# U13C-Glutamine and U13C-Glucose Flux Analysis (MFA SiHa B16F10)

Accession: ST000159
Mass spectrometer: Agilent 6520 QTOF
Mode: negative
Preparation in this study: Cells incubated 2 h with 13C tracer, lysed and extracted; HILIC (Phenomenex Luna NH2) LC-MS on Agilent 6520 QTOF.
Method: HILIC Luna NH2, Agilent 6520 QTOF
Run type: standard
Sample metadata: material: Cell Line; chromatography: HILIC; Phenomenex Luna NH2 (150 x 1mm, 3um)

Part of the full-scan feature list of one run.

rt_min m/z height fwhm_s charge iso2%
27.82 235.189 2.0e3 8 - -
27.82 247.054 1.5e3 6 - -
27.82 353.150 1.3e3 10 - -
27.82 474.290 1.2e3 21 - -
27.82 427.143 9.5e2 18 - -
27.82 579.350 9.2e2 6 - -
27.83 220.072 1.6e3 80 - -
27.83 521.296 1.3e3 7 - -
27.83 232.073 1.1e3 12 - -
27.85 461.289 1.7e3 9 - -
27.85 477.288 1.6e3 15 - -
27.85 267.159 1.3e3 6 - -
27.85 225.082 1.1e3 17 - -
27.85 805.507 9.7e2 25 - -
27.85 143.111 9.6e2 10 - -
27.85 715.388 9.6e2 29 - -
27.85 517.310 9.5e2 7 - -
27.87 470.262 1.9e3 38 - -
27.87 314.023 1.5e3 11 - -
27.87 420.227 1.3e3 18 - -
27.87 365.114 9.2e2 27 - -
27.88 487.280 1.3e3 12 - -
27.88 245.200 1.2e3 16 - -
27.88 551.319 1.1e3 24 - -
27.88 532.301 1.0e3 10 - -
27.90 404.229 1.4e3 33 - -
27.90 418.244 1.3e3 8 - -
27.90 476.287 1.2e3 32 - -
27.90 535.312 1.1e3 16 - -
27.90 551.328 9.3e2 6 - -
27.92 305.219 1.7e3 12 - -
27.92 234.084 1.6e3 13 - -
27.92 230.992 1.2e3 53 - -
27.92 659.371 1.0e3 12 - -
27.92 509.304 1.0e3 21 - -
27.93 335.151 1.2e3 10 - -
27.93 304.173 1.2e3 33 - -
27.93 623.373 1.1e3 11 - -
27.93 199.176 1.0e3 36 - -
27.93 366.166 1.0e3 16 - -
27.93 363.207 1.0e3 9 - -
27.93 213.192 9.9e2 39 - -
27.93 655.383 9.3e2 16 - -
27.93 617.367 9.2e2 8 - -
27.95 380.982 2.1e3 97 - -
27.95 377.191 2.1e3 161 - -
27.95 270.946 1.3e3 24 - -
27.95 210.976 1.3e3 24 - -
27.95 439.120 1.2e3 26 - -
27.95 120.031 1.2e3 8 - -
27.95 178.989 1.2e3 26 - -
27.95 242.102 1.1e3 23 - -
27.95 362.188 1.1e3 25 - -
27.95 348.158 1.1e3 15 - -
27.95 481.430 1.1e3 30 - -
27.97 270.944 1.6e3 29 - -
27.97 133.004 1.6e3 37 - -
27.97 351.103 1.3e3 12 - -
27.97 533.313 1.2e3 12 - -
27.97 480.975 1.1e3 35 - -
27.97 294.108 1.1e3 20 - -
27.97 375.192 1.1e3 8 - -
27.97 194.063 1.1e3 13 - -
27.97 304.355 1.1e3 15 - -
27.97 389.227 1.0e3 10 - -
27.97 168.972 1.0e3 12 - -
27.97 411.350 1.0e3 11 - -
27.97 304.069 1.0e3 32 - -
27.97 272.890 9.7e2 12 - -
27.97 205.059 9.7e2 50 - -
27.97 313.255 9.6e2 9 - -
27.97 494.968 9.6e2 11 - -
27.97 293.180 9.6e2 10 - -
27.97 394.977 9.2e2 26 - -
27.98 228.015 1.7e3 19 - -
27.98 233.051 1.5e3 13 - -
27.98 305.217 1.4e3 9 - -
27.98 446.258 1.3e3 28 - -
27.98 880.023 1.2e3 88 - -
27.98 210.936 1.1e3 18 - -
28.00 277.127 2.4e3 73 - -
28.00 186.979 2.3e3 47 - -
28.00 448.262 1.8e3 32 - -
28.00 276.108 1.5e3 47 - -
28.00 699.391 1.4e3 14 - -
28.00 460.280 1.2e3 41 - -
28.00 294.107 1.1e3 21 - -
28.00 515.161 1.1e3 12 - -
28.00 540.152 1.0e3 36 - -
28.00 415.251 1.0e3 10 - -
28.00 409.767 9.9e2 17 - -
28.00 403.212 9.7e2 11 - -
28.02 280.988 2.0e3 97 - -
28.02 412.829 2.0e3 60 - -
28.02 471.262 1.4e3 11 - -
28.02 461.290 1.4e3 19 - -
28.02 288.915 1.4e3 31 - -
28.02 190.058 1.0e3 55 - -
28.02 643.365 9.8e2 10 - -
28.02 713.189 9.6e2 24 - -
28.02 437.975 9.2e2 26 - -
28.03 433.265 1.3e3 35 - -
28.03 438.973 1.2e3 80 - -
28.03 375.201 9.5e2 14 - -
28.05 353.143 1.5e3 23 - -
28.05 337.904 1.4e3 48 - -
28.05 407.260 1.3e3 10 - -
28.05 250.082 1.3e3 65 - -
28.05 411.243 1.3e3 8 - -
28.05 314.992 1.0e3 11 - -
28.07 205.166 2.0e3 23 - -
28.07 235.187 1.8e3 14 - -
28.07 220.069 1.7e3 53 - -
28.07 514.950 1.6e3 140 - -
28.07 157.127 1.5e3 36 - -
28.07 470.250 1.2e3 5 - -
28.07 495.295 1.0e3 8 - -
28.07 359.183 9.4e2 8 - -
28.08 258.927 1.9e3 43 - -
28.08 476.277 1.2e3 13 - -
28.10 433.145 1.6e3 30 - -
28.10 138.941 1.5e3 10 - -
28.10 819.523 1.4e3 30 - -
28.10 502.304 1.1e3 16 - -
28.10 249.093 9.6e2 25 - -
28.12 137.941 1.5e3 53 - -
28.12 515.153 1.3e3 21 - -
28.12 348.160 1.3e3 10 - -
28.12 517.144 1.1e3 14 - -
28.12 283.978 1.0e3 59 - -
28.12 659.363 9.5e2 15 - -
28.12 516.157 9.4e2 14 - -
28.13 233.050 1.5e3 11 - -
28.13 411.354 9.6e2 11 - -
28.15 475.289 1.5e3 16 - -
28.15 418.247 1.3e3 5 - -
28.15 477.284 1.1e3 17 - -
28.15 458.076 1.0e3 14 - -
28.17 209.072 2.0e3 10 - -
28.17 335.908 1.4e3 44 - -
28.17 234.087 1.4e3 23 - -
28.17 254.028 1.3e3 57 - -
28.17 262.081 1.2e3 45 - -
28.17 701.387 1.1e3 28 - -
28.17 487.288 1.1e3 31 - -
28.17 268.090 1.0e3 46 - -
28.17 338.902 9.7e2 37 - -
28.18 469.226 2.3e3 14 - -
28.18 515.157 1.5e3 17 - -
28.18 353.140 1.4e3 10 - -
28.18 521.326 1.3e3 8 - -
28.18 319.148 1.1e3 34 - -
28.18 607.371 1.1e3 15 - -
28.18 419.202 1.0e3 15 - -
28.18 296.091 9.4e2 9 - -
28.20 263.106 2.1e3 14 - -
28.20 447.247 1.2e3 21 - -
28.20 461.280 1.1e3 26 - -
28.20 491.295 1.1e3 8 - -
28.20 327.026 1.1e3 12 - -
28.20 339.332 9.5e2 9 - -
28.22 196.910 1.8e3 111 - -
28.22 280.991 1.5e3 13 - -
28.22 661.208 1.1e3 32 - -
28.22 389.226 9.8e2 9 - -
28.22 602.232 9.7e2 7 - -
28.22 439.126 9.2e2 9 - -
28.23 431.234 1.3e3 27 - -
28.23 234.083 1.3e3 8 - -
28.23 375.296 9.7e2 20 - -
28.25 267.152 1.3e3 23 - -
28.25 471.250 1.2e3 8 - -
28.25 420.229 1.1e3 17 - -
28.25 539.301 9.3e2 16 - -
28.27 256.966 1.4e3 54 - -
28.27 833.541 1.4e3 47 - -
28.27 521.319 1.3e3 8 - -
28.27 337.901 1.2e3 14 - -
28.27 462.271 1.1e3 35 - -
28.27 224.013 9.5e2 32 - -
28.28 681.531 1.4e3 36 - -
28.28 351.098 1.3e3 5 - -
28.28 304.168 1.2e3 17 - -
28.30 261.133 1.8e3 46 - -
28.30 286.051 1.6e3 14 - -
28.30 587.349 1.3e3 23 - -
28.30 210.934 9.9e2 24 - -
28.30 443.134 9.7e2 6 - -
28.30 389.219 9.5e2 6 - -
28.30 293.180 9.3e2 18 - -
28.32 425.367 2.3e3 27 - -
28.32 541.169 1.2e3 12 - -
28.32 210.977 1.0e3 6 - -
28.32 416.769 1.0e3 10 - -
28.32 621.330 9.9e2 7 - -
28.33 353.148 1.7e3 10 - -
28.33 120.030 1.1e3 13 - -
28.33 365.114 1.1e3 15 - -
28.35 214.917 1.7e3 75 - -
28.35 270.944 1.4e3 51 - -
